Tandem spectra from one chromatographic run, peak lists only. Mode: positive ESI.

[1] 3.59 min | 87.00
85.0075 [999]

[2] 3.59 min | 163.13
80.9457 [170]
98.9560 [58]
116.9665 [199]
139.9823 [999]

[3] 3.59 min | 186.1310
75.0268 [267]
77.0060 [95]
79.0217 [254]
93.0372 [264]
95.0165 [108]
107.0527 [92]
121.0684 [51]
127.0938 [129]
145.1044 [379]
163.1149 [999]
181.1255 [44]

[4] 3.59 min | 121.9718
80.9457 [771]
98.9561 [211]
116.9665 [999]

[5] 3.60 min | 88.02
76.9988 [271]
86.0037 [999]
86.0077 [834]
88.0223 [888]

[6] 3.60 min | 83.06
80.0350 [453]
83.0609 [999]

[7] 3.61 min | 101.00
83.0498 [999]
89.0025 [101]

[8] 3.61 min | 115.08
79.0549 [61]
97.0653 [999]

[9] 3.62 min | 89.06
77.9994 [228]
87.0047 [999]

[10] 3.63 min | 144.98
79.0218 [60]
103.9560 [103]
121.9665 [999]
122.0196 [438]

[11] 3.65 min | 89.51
77.9994 [271]
87.0047 [999]

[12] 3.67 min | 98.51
77.9995 [162]
80.9455 [71]
81.0706 [148]
87.0047 [999]
90.9483 [72]
96.0100 [76]

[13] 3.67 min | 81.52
79.0185 [999]
79.0549 [620]

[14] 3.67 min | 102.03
79.0185 [999]
88.0238 [286]
97.0083 [84]

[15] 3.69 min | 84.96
84.9603 [999]
85.0290 [159]
85.0514 [24]
85.0654 [141]

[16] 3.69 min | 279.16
100.1124 [57]
149.0235 [999]
249.2093 [153]

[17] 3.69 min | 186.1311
75.0268 [249]
77.0060 [84]
79.0217 [250]
93.0373 [263]
95.0166 [115]
107.0525 [76]
121.0682 [46]
127.0940 [101]
145.1045 [324]
163.1150 [999]

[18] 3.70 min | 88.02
76.9987 [217]
85.0072 [219]
86.0030 [174]
86.0071 [999]
88.0222 [648]

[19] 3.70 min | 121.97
79.0186 [50]
80.9457 [841]
98.9562 [230]
116.9666 [999]

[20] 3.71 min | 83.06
80.0352 [466]
83.0609 [999]

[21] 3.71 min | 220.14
134.0967 [82]
135.0913 [447]
147.0560 [74]
161.0712 [999]
178.0975 [470]
189.1023 [608]
196.9402 [308]
199.0151 [61]
205.1589 [607]

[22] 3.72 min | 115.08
79.0549 [118]
92.0000 [43]
97.0653 [999]
97.1017 [40]

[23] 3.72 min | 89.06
77.9994 [261]
87.0047 [999]

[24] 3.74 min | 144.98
75.0268 [44]
79.0218 [60]
84.9604 [60]
103.9561 [124]
121.9665 [999]
122.0195 [474]

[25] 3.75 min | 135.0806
79.0549 [309]
89.0603 [48]
91.0549 [96]
93.0705 [215]
95.0495 [147]
105.0703 [49]
107.0495 [399]
107.0860 [999]
135.0806 [662]

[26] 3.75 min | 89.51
75.4967 [62]
77.9994 [244]
87.0047 [999]

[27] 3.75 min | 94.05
80.0351 [999]
80.9458 [371]
82.0144 [784]
92.0004 [263]

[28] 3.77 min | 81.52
79.0186 [999]
79.0549 [773]

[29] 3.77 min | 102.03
79.0186 [999]
88.0238 [280]
97.0082 [80]

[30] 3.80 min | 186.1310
75.0268 [253]
77.0060 [102]
79.0217 [211]
81.0706 [69]
93.0372 [246]
95.0165 [100]
107.0527 [84]
121.0682 [49]
127.0939 [127]
145.1044 [329]
163.1150 [999]

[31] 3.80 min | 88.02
76.9987 [387]
85.0073 [293]
86.0035 [406]
86.0073 [999]
88.0222 [524]

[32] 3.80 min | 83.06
80.0350 [170]
83.0609 [999]

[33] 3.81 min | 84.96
84.9604 [999]
85.0290 [167]
85.0517 [25]
85.0655 [173]

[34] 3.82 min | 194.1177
82.9343 [29]
86.0085 [16]
116.9664 [28]
135.0441 [351]
141.9706 [207]
142.9783 [29]
147.9571 [25]
152.9627 [30]
170.9732 [355]
194.1177 [999]

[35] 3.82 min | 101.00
83.0498 [999]
89.0026 [102]

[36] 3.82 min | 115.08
79.0550 [58]
90.9482 [60]
92.0002 [41]
97.0653 [999]

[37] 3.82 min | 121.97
80.9457 [758]
98.9562 [202]
116.9666 [999]

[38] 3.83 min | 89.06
77.9994 [252]
87.0047 [999]

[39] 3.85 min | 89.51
75.4968 [69]
77.9994 [257]
87.0047 [999]

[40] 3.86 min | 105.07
79.0550 [165]
95.0496 [120]
97.1163 [21]
103.0548 [137]
105.0703 [999]

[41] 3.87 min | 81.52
77.0178 [51]
79.0185 [999]
79.0548 [594]

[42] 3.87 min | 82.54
75.4892 [71]
78.3758 [72]
80.0352 [999]
80.1781 [64]

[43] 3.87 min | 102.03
79.0186 [999]
88.0238 [203]
97.0081 [74]

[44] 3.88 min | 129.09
83.0499 [166]
83.0862 [999]
85.0649 [46]
87.0809 [48]
88.9693 [177]
91.0548 [54]
93.0702 [93]
101.0603 [87]
111.0445 [54]
111.0807 [760]
129.0911 [357]

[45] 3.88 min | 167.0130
84.9603 [999]
102.9710 [105]
107.0861 [75]
125.9869 [91]
149.0235 [159]

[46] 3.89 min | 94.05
80.0350 [999]
80.9457 [732]
81.9878 [178]
82.0147 [310]
92.0006 [227]

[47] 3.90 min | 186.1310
75.0268 [271]
77.0059 [96]
79.0217 [224]
93.0372 [251]
95.0164 [115]
107.0527 [109]
121.0683 [41]
127.0940 [132]
145.1044 [311]
163.1150 [999]
181.1255 [47]

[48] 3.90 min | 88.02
77.0021 [253]
79.0184 [237]
85.0074 [227]
86.0037 [848]
86.0073 [999]
88.0220 [361]

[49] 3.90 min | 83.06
80.0350 [859]
83.0609 [999]

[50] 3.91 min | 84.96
84.9603 [999]
85.0291 [150]
85.0516 [21]
85.0656 [148]

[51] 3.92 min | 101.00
83.0498 [999]
89.0027 [95]

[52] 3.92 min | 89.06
77.9994 [281]
87.0047 [999]

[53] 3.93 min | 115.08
79.0550 [117]
92.0003 [47]
97.0654 [999]

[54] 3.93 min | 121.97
80.9457 [753]
98.9562 [200]
116.9666 [999]

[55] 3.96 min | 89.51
75.4967 [66]
77.9994 [286]
87.0047 [999]

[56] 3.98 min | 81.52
79.0185 [999]
79.0550 [645]

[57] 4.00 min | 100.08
76.9990 [80]
82.0740 [50]
83.0862 [327]
86.0042 [185]
88.0048 [45]
89.0026 [159]
95.0098 [39]
98.0078 [57]
100.0762 [999]

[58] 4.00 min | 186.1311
75.0268 [261]
77.0061 [92]
79.0217 [256]
93.0372 [262]
95.0164 [118]
107.0528 [96]
121.0684 [58]
127.0939 [123]
145.1045 [321]
163.1150 [999]
181.1254 [46]

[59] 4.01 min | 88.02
76.9989 [505]
85.0075 [245]
86.0032 [142]
86.0070 [999]
88.0222 [500]

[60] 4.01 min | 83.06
80.0351 [578]
83.0610 [999]

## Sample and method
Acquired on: Q Exactive
Method: Q Exactive
Dose: 10 nM
Run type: standard
Material: mixture of 137 standard compounds
Dataset: 137 Standarts QE No Background
MassIVE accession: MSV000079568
